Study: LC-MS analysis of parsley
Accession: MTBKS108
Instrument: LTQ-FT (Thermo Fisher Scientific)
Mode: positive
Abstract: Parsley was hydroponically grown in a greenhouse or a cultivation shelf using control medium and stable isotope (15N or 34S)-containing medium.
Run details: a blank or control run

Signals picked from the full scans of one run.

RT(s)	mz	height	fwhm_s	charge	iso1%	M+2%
663	279.159	5.5e3	18	-	-	-
668	266.232	8.1e3	81	-	-	-
668	249.206	7.7e3	16	-	-	-
668	581.609	6.8e3	16	-	-	-
668	1381.268	4.7e3	31	-	-	-
679	581.578	6.8e3	18	-	-	-
679	526.192	6.3e3	11	-	-	-
679	480.438	5.0e3	20	-	-	-
679	736.656	4.7e3	27	-	-	-
681	581.591	7.8e3	31	-	-	-
681	526.204	7.3e3	54	-	-	-
681	650.008	6.9e3	16	-	-	-
681	690.633	5.4e3	20	-	-	-
681	613.899	5.3e3	23	-	-	-
681	736.673	5.2e3	20	-	-	-
681	1381.224	4.7e3	18	-	-	-
686	526.186	5.6e3	14	-	-	-
691	650.016	5.1e3	11	-	-	-
693	581.604	9.3e3	16	-	-	-
693	526.217	9.0e3	9	-	-	-
693	650.031	7.9e3	9	-	-	-
693	480.465	6.2e3	67	-	-	-
693	613.918	6.1e3	9	-	-	-
693	736.699	5.2e3	11	-	-	-
697	526.194	5.4e3	14	-	-	-
702	650.023	5.7e3	9	-	-	-
704	581.594	8.5e3	34	-	-	-
704	526.205	8.1e3	30	-	-	-
704	249.206	8.1e3	75	1	25	-
704	613.896	5.3e3	18	-	-	-
706	650.009	7.3e3	20	-	-	-
706	480.445	5.6e3	20	-	-	-
706	736.673	5.2e3	11	-	-	-
706	1381.222	4.8e3	20	-	-	-
706	690.638	4.7e3	27	-	-	-
711	650.017	5.0e3	16	-	-	-
715	581.608	8.0e3	16	-	-	-
715	526.217	7.3e3	16	-	-	-
715	287.221	7.2e3	81	-	-	-
715	650.029	7.1e3	18	-	-	-
715	613.917	5.8e3	20	-	-	-
715	480.460	5.0e3	39	-	-	-
715	690.653	4.8e3	14	-	-	-
715	552.527	4.8e3	14	-	-	-
722	324.207	1.0e4	77	-	-	-
724	249.206	9.2e3	13	-	-	-
729	526.224	7.8e3	45	-	-	-
729	480.468	5.9e3	23	-	-	-
729	613.927	5.8e3	23	-	-	-
729	279.159	5.6e3	133	-	-	-
733	526.214	5.8e3	38	-	-	-
738	581.586	7.9e3	5	-	-	-
738	736.670	5.0e3	9	-	-	-
745	249.206	8.6e3	27	-	-	-
752	581.613	5.9e3	9	-	-	-
756	581.602	6.1e3	25	-	-	-
756	736.682	4.9e3	34	-	-	-
758	581.593	8.4e3	22	-	-	-
758	266.232	7.3e3	43	-	-	-
758	650.014	7.2e3	20	-	-	-
758	480.449	5.7e3	20	-	-	-
758	613.904	5.6e3	22	-	-	-
758	552.518	4.6e3	25	-	-	-
761	249.206	7.7e3	14	-	-	-
763	526.223	5.8e3	13	-	-	-
772	438.211	9.1e3	7	-	-	-
774	310.147	1.1e4	13	-	-	-
774	337.182	7.3e3	15	-	-	-
774	287.221	6.5e3	38	-	-	-
774	480.441	6.2e3	42	-	-	-
774	736.665	5.9e3	47	-	-	-
774	1381.204	5.7e3	24	-	-	-
774	309.151	5.2e3	13	-	-	-
776	581.583	9.5e3	29	-	-	-
776	526.198	8.9e3	26	-	-	-
776	650.004	7.9e3	42	-	-	-
776	613.893	6.7e3	42	-	-	-
776	237.149	6.1e3	20	-	-	-
776	690.628	5.4e3	40	-	-	-
776	552.507	4.9e3	40	-	-	-
778	526.190	7.5e3	29	-	-	-
778	407.150	7.4e3	15	-	-	-
778	238.013	5.9e3	15	-	-	-
778	690.617	5.4e3	27	-	-	-
778	581.566	5.2e3	20	-	-	-
781	526.182	5.2e3	35	-	-	-
781	1104.978	4.7e3	24	-	-	-
783	581.574	6.8e3	9	-	-	-
783	649.991	5.9e3	7	-	-	-
785	324.207	8.1e3	11	-	-	-
785	480.435	5.4e3	35	-	-	-
789	238.145	9.6e3	18	-	-	-
789	287.221	6.5e3	20	-	-	-
792	736.679	5.0e3	13	-	-	-
794	581.592	8.9e3	9	-	-	-
794	526.205	8.1e3	13	-	-	-
794	480.449	5.7e3	22	-	-	-
796	436.342	9.3e3	151	-	-	-
796	249.206	8.4e3	44	-	-	-
798	324.207	9.3e3	11	-	-	-
